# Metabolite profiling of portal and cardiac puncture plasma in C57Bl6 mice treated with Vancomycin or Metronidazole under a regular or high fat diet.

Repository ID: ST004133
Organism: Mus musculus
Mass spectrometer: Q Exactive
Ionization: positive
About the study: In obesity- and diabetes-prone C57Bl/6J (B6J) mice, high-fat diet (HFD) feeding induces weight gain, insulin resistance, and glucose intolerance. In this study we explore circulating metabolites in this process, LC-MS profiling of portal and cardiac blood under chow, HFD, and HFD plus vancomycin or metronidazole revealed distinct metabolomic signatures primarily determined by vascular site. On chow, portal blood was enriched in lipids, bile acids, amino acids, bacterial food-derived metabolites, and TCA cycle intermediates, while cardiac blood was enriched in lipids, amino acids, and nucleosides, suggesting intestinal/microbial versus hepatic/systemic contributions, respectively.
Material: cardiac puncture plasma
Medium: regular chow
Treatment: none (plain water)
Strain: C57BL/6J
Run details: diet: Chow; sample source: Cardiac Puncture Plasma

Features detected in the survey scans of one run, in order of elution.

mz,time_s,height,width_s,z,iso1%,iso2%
240.100,496,2.1e6,4,-,-,-
138.052,496,4.8e5,3,-,-,-
534.313,496,2.2e5,4,-,-,-
247.165,496,1.1e6,10,-,-,-
217.128,496,4.9e5,3,1,9,-
146.117,496,3.7e5,4,-,-,-
512.331,496,3.7e5,4,1,31,-
172.058,496,6.9e5,4,2,22,-
220.018,496,5.9e5,5,-,-,-
518.815,496,5.7e5,6,1,12,-
180.571,496,2.0e5,3,-,-,-
398.090,497,6.7e5,3,1,21,9
449.128,497,4.0e5,3,1,35,-
151.096,497,4.0e5,27,-,-,-
382.117,497,3.9e5,3,1,22,-
276.178,497,2.6e5,3,-,-,-
139.020,497,3.7e5,3,-,-,-
169.031,497,3.1e5,3,-,-,-
222.015,497,2.1e5,5,-,-,-
519.317,497,2.5e5,4,-,-,-
174.148,497,1.8e5,4,-,-,-
531.321,499,1.9e5,4,2,71,-
114.091,499,2.1e5,8,-,-,-
148.113,500,2.2e5,6,-,-,-
105.103,500,1.7e6,4,-,-,-
245.179,500,3.8e5,3,-,-,-
293.205,500,2.6e5,3,-,-,-
243.182,500,1.1e6,4,-,-,-
207.205,500,8.4e5,3,1,19,-
190.106,501,4.2e5,6,-,-,-
199.156,502,3.2e5,4,2,34,-
139.122,503,2.7e5,36,-,-,-
365.114,503,8.8e5,4,1,20,-
143.153,503,4.2e5,30,-,-,-
541.330,503,3.4e5,6,-,-,-
175.107,503,2.4e5,5,-,-,-
173.077,503,2.1e5,5,-,-,-
540.327,504,1.7e6,7,-,-,-
161.129,504,2.1e5,3,-,-,-
90.976,504,2.0e5,12,-,-,-
357.294,504,5.2e5,3,1,20,-
385.289,504,4.8e5,5,1,21,-
146.979,504,3.4e5,34,-,-,-
276.142,504,7.7e5,4,1,12,-
144.981,504,5.4e5,11,-,-,-
206.044,505,2.8e5,23,-,-,-
379.173,505,1.8e5,2,-,-,-
540.829,505,8.1e5,7,-,-,-
100.111,505,1.9e5,8,-,-,-
133.073,505,2.4e6,1,-,-,-
375.713,505,7.8e5,4,2,35,-
123.080,505,2.7e5,26,-,-,-
145.954,506,4.8e5,13,-,-,-
143.958,506,7.2e5,13,-,-,-
141.982,506,3.0e5,13,-,-,-
202.074,506,2.9e5,4,-,-,-
525.282,507,3.5e5,3,-,-,-
301.100,507,3.3e5,3,-,-,-
185.988,507,2.7e5,13,-,-,-
104.070,507,2.1e5,3,-,-,-
132.531,507,1.9e5,2,-,-,-
90.054,507,2.4e6,3,1,2,-
547.264,507,1.0e6,4,1,20,-
176.040,507,4.6e5,4,-,-,-
163.122,507,4.1e5,5,-,-,-
307.108,507,3.5e5,3,-,-,-
131.533,507,3.1e5,12,-,-,-
438.176,507,2.5e5,4,-,-,-
155.055,507,2.2e5,5,-,-,-
235.996,507,2.1e5,3,-,-,-
286.123,507,2.1e5,4,-,-,-
255.982,507,1.9e5,4,-,-,-
152.021,507,3.3e5,8,-,-,-
161.969,507,3.2e5,13,-,-,-
432.168,507,3.0e5,4,-,-,-
275.026,507,2.2e5,4,-,-,-
126.054,507,2.0e5,18,-,-,-
678.330,507,6.0e5,3,1,24,-
234.000,507,4.5e5,3,-,-,-
172.030,507,4.0e5,7,-,-,-
205.081,507,4.0e5,4,-,-,-
140.995,508,8.6e5,14,-,-,-
264.141,508,3.1e5,4,-,-,-
496.337,508,2.7e5,13,-,-,-
297.142,508,2.4e5,5,-,-,-
114.066,508,6.9e5,6,-,-,-
180.571,508,5.3e5,4,-,-,-
334.183,508,2.0e5,3,-,-,-
186.980,508,2.0e6,14,-,-,-
139.987,508,7.1e5,13,-,-,-
347.147,508,8.1e5,5,1,26,-
172.058,509,3.5e5,3,-,-,-
518.815,509,2.0e5,3,-,-,-
491.204,509,3.8e5,4,1,34,-
111.020,509,3.2e5,9,-,-,-
513.186,509,2.0e5,3,1,19,-
163.964,509,2.0e5,14,-,-,-
142.990,510,3.1e5,13,-,-,-
409.112,510,2.3e5,11,-,-,-
196.153,510,1.7e5,15,-,-,-
188.977,510,2.8e5,14,-,-,-
257.201,510,7.8e5,4,2,28,-
190.118,510,3.7e5,3,-,-,-
189.122,510,1.1e6,4,-,-,-
228.006,510,2.8e5,13,-,-,-
583.399,510,1.8e5,3,1,34,-
133.079,511,1.9e6,1,-,-,-
198.084,511,1.5e6,4,1,6,-
226.011,511,7.3e5,14,-,-,-
292.203,511,6.7e5,5,2,28,-
173.077,511,2.6e5,15,-,-,-
214.058,512,2.9e5,3,1,5,-
562.339,512,1.8e6,10,2,59,-
241.057,512,3.0e5,4,-,-,-
146.080,513,4.9e5,4,1,9,-
257.030,513,2.6e5,3,1,16,6
387.305,513,1.9e5,4,1,20,-
175.107,513,2.4e6,4,-,-,-
153.570,514,3.8e5,1,-,-,-
197.089,514,1.9e5,4,-,-,-
217.103,514,1.7e5,14,-,-,-
181.987,515,2.9e5,13,-,-,-
343.085,515,1.5e6,3,1,17,11
327.111,515,1.0e6,4,1,15,5
245.074,515,3.1e5,20,-,-,-
288.103,516,3.5e5,4,1,20,-
154.067,516,2.6e5,4,2,25,-
72.080,516,1.7e5,6,-,-,-
540.327,516,3.7e5,8,2,51,-
144.555,516,2.6e5,3,-,-,-
153.570,516,1.1e6,2,-,-,-
148.096,516,3.1e5,5,1,7,-
194.095,516,1.9e5,4,-,-,-
198.086,517,4.5e5,4,1,9,-
216.062,518,1.2e6,3,1,5,-
262.127,518,4.8e5,3,-,-,-
160.096,518,4.0e5,3,1,8,-
277.071,518,1.3e6,3,-,-,-
221.168,518,1.6e6,3,2,29,-
293.045,518,8.7e5,3,1,9,9
246.132,518,3.1e5,4,-,-,-
245.159,519,3.7e5,4,1,12,-
112.006,520,6.0e5,1,-,-,-
584.352,520,2.1e6,10,2,57,-
104.106,520,1.1e6,2,-,-,-
284.206,520,3.2e5,5,-,-,-
585.355,521,4.6e5,8,2,40,-
261.142,521,5.1e5,4,-,-,-
162.075,521,2.4e5,21,-,-,-
112.006,521,1.2e6,4,-,-,-
256.211,521,5.9e5,4,1,13,-
146.029,521,5.7e5,6,-,-,-
253.182,521,2.5e5,5,-,-,-
114.558,521,1.1e6,2,-,-,-
95.043,521,7.8e5,1,-,-,-
82.537,521,7.3e5,5,-,-,-
94.545,521,6.3e5,1,-,-,-
243.995,521,6.0e5,4,1,13,-
242.999,521,5.1e5,4,1,14,16
94.546,521,4.2e5,2,-,-,-
85.027,521,2.6e5,2,-,-,-
73.531,521,2.1e5,2,-,-,-
115.058,521,1.8e5,1,-,-,-
130.016,522,1.2e6,6,-,-,-
104.106,522,1.0e6,8,-,-,-
123.040,522,4.2e5,6,-,-,-
268.958,522,2.8e5,5,-,-,-
177.995,522,2.6e5,4,-,-,-
94.045,522,2.2e6,5,-,-,-
111.009,522,1.0e6,5,-,-,-
205.119,522,6.9e5,2,-,-,-
241.998,522,2.0e6,4,-,-,-
129.022,522,2.9e5,6,-,-,-
244.211,522,1.8e6,4,1,17,-
170.045,522,5.0e5,6,-,-,-
223.987,522,4.8e5,4,-,-,-
291.974,522,4.3e5,4,-,-,-
129.019,523,1.2e6,6,-,-,-
82.013,523,4.0e5,5,-,-,-
308.071,523,3.1e5,5,-,-,-
225.984,523,1.7e5,3,-,-,-
130.085,523,1.1e6,4,-,-,-
144.101,523,1.8e5,2,-,-,-
276.117,523,6.5e5,4,-,-,-
91.542,523,2.0e5,2,-,-,-
102.090,524,2.6e5,2,-,-,-
282.098,524,2.2e5,3,-,-,-
205.120,524,2.0e6,3,-,-,-
293.188,524,2.0e5,2,-,-,-
226.103,524,1.3e6,3,-,-,-
85.027,524,1.1e6,4,-,-,-
145.049,525,9.2e5,4,-,-,-
407.235,525,3.6e5,2,-,-,-
167.030,525,3.1e5,3,-,-,-
239.147,525,2.5e5,44,-,-,-
159.986,525,1.7e5,3,-,-,-
129.065,525,6.2e5,4,-,-,-
100.111,525,2.3e5,7,-,-,-
196.153,526,1.8e5,8,-,-,-
100.075,526,2.5e5,8,-,-,-
607.869,526,1.9e5,6,-,-,-
193.062,526,1.8e5,3,-,-,-
110.008,527,2.4e6,3,-,-,-
248.147,527,1.4e6,4,1,18,-
272.206,527,2.6e5,4,-,-,-
217.103,527,1.7e5,7,-,-,-
606.365,527,2.4e6,8,1,23,-
262.163,527,1.3e6,3,1,13,-
126.054,527,2.2e5,7,-,-,-
167.012,528,1.8e6,2,-,-,-
125.985,528,1.8e6,2,-,-,-
606.867,528,1.3e6,8,2,41,-
162.111,528,6.8e5,1,-,-,-
151.096,528,4.8e5,8,-,-,-
84.959,529,5.3e5,2,-,-,-
188.034,529,1.8e5,4,-,-,-
132.137,530,3.1e5,4,-,-,-
102.033,530,2.9e5,2,-,-,-
221.168,531,3.9e5,2,2,28,-
193.973,532,5.3e5,13,-,-,-
584.854,532,4.2e5,6,-,-,-
170.957,533,2.3e5,8,-,-,-
152.946,533,7.1e5,13,-,-,-
122.546,534,7.7e5,8,-,-,-
165.119,534,4.8e5,4,-,-,-
282.903,534,1.9e5,3,-,-,-
585.355,534,1.9e5,2,-,-,-
220.933,534,1.8e5,1,-,-,-
273.952,534,4.0e5,7,-,-,-
125.020,534,3.7e5,3,-,-,-
159.986,534,2.4e5,4,-,-,-
639.959,534,1.9e5,3,-,-,-
102.033,534,9.5e5,7,-,-,-
84.959,534,2.4e6,5,-,-,-
323.215,534,2.3e6,3,1,13,-
171.004,534,3.0e5,5,-,-,-
628.377,535,2.5e6,9,-,-,-
345.197,535,8.8e5,2,-,-,-
506.301,535,2.3e5,2,-,-,-
200.067,535,8.9e5,4,-,-,-
248.147,535,1.5e6,6,1,19,-
129.978,535,3.7e5,10,-,-,-
240.179,535,3.1e5,1,-,-,-
232.926,535,2.5e5,8,-,-,-
255.942,535,5.4e5,7,-,-,-
99.530,535,4.1e5,5,-,-,-
214.916,535,3.2e5,2,-,-,-
84.959,536,2.3e6,2,-,-,-
628.879,536,1.4e6,9,2,48,-
126.989,536,5.6e5,9,-,-,-
296.968,536,2.9e5,5,-,-,-
391.281,536,3.1e5,1,-,-,-
99.530,536,3.3e5,5,-,-,-
90.525,536,3.1e5,1,-,-,-
176.127,537,8.7e5,6,-,-,-
185.022,537,1.4e6,12,-,-,-
196.153,537,1.9e5,7,-,-,-
100.111,537,1.9e5,8,-,-,-
629.881,538,2.2e5,5,-,-,-
217.103,538,2.1e5,6,-,-,-
176.163,538,1.1e6,4,1,14,-
111.038,538,9.3e5,9,-,-,-
118.064,538,2.7e5,9,-,-,-
141.065,538,1.3e6,4,1,7,-
243.181,538,9.9e5,4,2,30,-
146.979,538,3.5e5,9,-,-,-
173.200,538,2.7e5,10,-,-,-
171.148,539,8.4e5,35,-,-,-
309.135,539,2.3e5,4,-,-,-
341.288,539,9.9e5,4,1,20,-
208.038,539,9.9e5,13,-,-,-
606.365,539,5.6e5,10,2,69,-
128.070,539,2.1e5,11,-,-,-
173.077,540,3.9e5,8,-,-,-
363.270,540,1.8e5,4,1,35,-
160.036,540,4.1e5,4,1,9,-
176.010,540,3.3e5,3,-,-,-
245.074,540,2.6e5,7,-,-,-
650.390,542,1.9e6,9,2,71,-
118.081,543,1.6e6,1,-,-,-
145.169,543,2.3e5,10,-,-,-
257.140,543,2.3e5,1,-,-,-
122.546,544,2.8e5,7,-,-,-
102.127,544,2.7e6,4,-,-,-
651.894,544,1.8e5,8,-,-,-
202.037,545,1.8e5,3,-,-,-
273.119,545,1.0e6,3,1,7,-
258.142,545,2.5e5,2,-,-,-
158.039,545,2.0e5,2,-,-,-
159.985,545,1.8e5,4,-,-,-
374.223,545,2.0e5,1,-,-,-
156.041,546,1.9e6,7,-,-,-
491.302,546,2.5e5,2,-,-,-
100.075,546,2.2e5,272,-,-,-
167.153,546,1.7e5,1,-,-,-
259.150,546,2.6e5,3,-,-,-
102.033,546,3.3e5,1,-,-,-
294.211,547,4.3e5,3,-,-,-
276.201,547,1.8e6,4,1,14,-
628.377,548,8.0e5,9,2,56,-
629.380,548,2.1e5,3,-,-,-
159.123,549,1.5e6,4,1,7,-
141.113,549,3.3e5,4,-,-,-
672.403,549,1.4e6,9,2,76,-
100.111,549,1.8e5,10,-,-,-
143.153,550,3.6e5,100,1,10,-
278.216,551,3.3e5,4,-,-,-
245.074,551,3.0e5,145,1,13,-
208.038,551,5.0e5,10,-,-,-
161.139,551,2.8e6,2,1,8,-
119.089,551,1.6e6,1,-,-,-
102.127,552,2.8e6,1,-,-,-
157.169,552,1.4e6,4,1,9,-
243.181,552,3.4e5,4,2,32,-
454.281,553,2.1e5,6,-,-,-
214.084,553,1.9e5,1,-,-,-
229.117,553,3.7e5,7,1,12,-
160.036,555,2.4e5,3,1,8,-
174.134,555,6.1e5,3,1,9,-
298.081,555,6.9e5,5,1,12,5
314.055,555,2.8e5,5,-,-,-
217.153,556,2.0e5,4,1,15,-
277.103,556,3.6e5,5,1,14,-
110.581,556,2.0e5,4,-,-,-
140.603,556,1.9e5,4,-,-,-
162.111,557,2.7e6,6,-,-,-
112.086,557,2.3e6,2,1,5,-
292.196,557,2.3e6,6,1,10,-
132.101,557,7.5e5,2,-,-,-
140.606,557,8.9e5,3,-,-,-
241.029,557,5.7e5,6,1,8,-
279.202,557,5.6e5,4,1,12,-
130.097,557,2.1e5,2,-,-,-
450.210,557,1.7e6,3,1,18,4
695.418,557,3.0e5,9,-,-,-
128.070,557,1.8e5,19,-,-,-
197.100,558,1.2e6,4,1,6,-
371.210,558,2.9e5,3,1,15,-
349.228,558,2.0e6,3,1,11,-
132.101,558,1.2e6,3,1,7,-
130.097,558,3.9e5,3,-,-,-
306.211,558,1.8e5,4,-,-,-
694.415,559,1.0e6,8,2,69,-
176.115,559,9.9e5,4,1,7,-
468.956,559,3.8e5,8,3,77,-
287.140,559,5.6e5,4,1,16,4
158.117,560,1.6e6,2,-,-,-
189.133,560,3.0e5,4,1,9,-
332.227,560,2.6e5,3,1,18,-
132.101,561,7.9e5,2,-,-,-
158.117,561,2.3e6,3,1,8,-
367.123,562,6.4e5,4,1,20,-
184.065,563,2.3e5,3,2,16,-
322.152,563,1.8e5,5,-,-,-
167.012,563,2.3e6,1,-,-,-
162.111,563,2.1e6,1,-,-,-
133.096,563,1.7e6,1,-,-,-
148.042,564,1.7e6,4,1,5,4
115.086,564,4.3e5,1,-,-,-
717.432,564,2.2e5,9,-,-,-
110.071,564,8.2e5,5,1,8,-
672.905,564,3.4e5,11,-,-,-
157.073,565,2.3e5,5,-,-,-
178.058,565,2.4e6,5,-,-,-
135.101,565,3.0e5,163,-,-,-
194.032,565,2.9e5,5,-,-,-
115.086,566,1.1e6,2,1,7,-
75.099,566,3.9e5,1,-,-,-
89.107,566,7.0e5,1,-,-,-
716.428,566,6.1e5,10,2,75,-
70.065,566,1.9e5,4,-,-,-
115.086,566,1.1e6,2,1,7,-
155.078,566,3.4e5,4,-,-,-
125.986,567,2.2e6,11,-,-,-
483.631,567,5.6e5,8,3,79,-
212.102,567,3.8e5,4,1,10,-
89.107,567,1.0e6,1,-,-,-
72.080,567,7.3e5,2,-,-,-
72.080,568,9.0e5,3,1,5,-
84.959,568,3.9e5,2,-,-,-
89.107,568,1.4e6,4,1,4,-
179.004,569,1.3e6,4,1,6,-
221.148,570,3.7e5,3,-,-,-
84.959,570,3.3e5,7,-,-,-
115.086,571,9.0e5,3,-,-,-
203.149,571,5.7e5,3,1,10,-
131.089,572,1.8e6,2,-,-,-
171.148,572,9.0e5,21,-,-,-
738.442,572,5.4e5,7,1,27,-
266.158,572,3.0e5,4,-,-,-
498.976,572,2.8e5,7,-,-,-
694.917,572,2.7e5,12,2,63,-
84.080,573,1.9e6,4,1,5,-
738.943,573,3.0e5,8,-,-,-
131.089,573,2.0e6,4,1,2,-
129.101,573,1.8e6,3,-,-,-
116.070,573,1.6e6,3,-,-,-
231.064,573,4.2e5,5,-,-,-
101.107,573,1.9e5,4,-,-,-
293.216,573,1.8e5,3,-,-,-
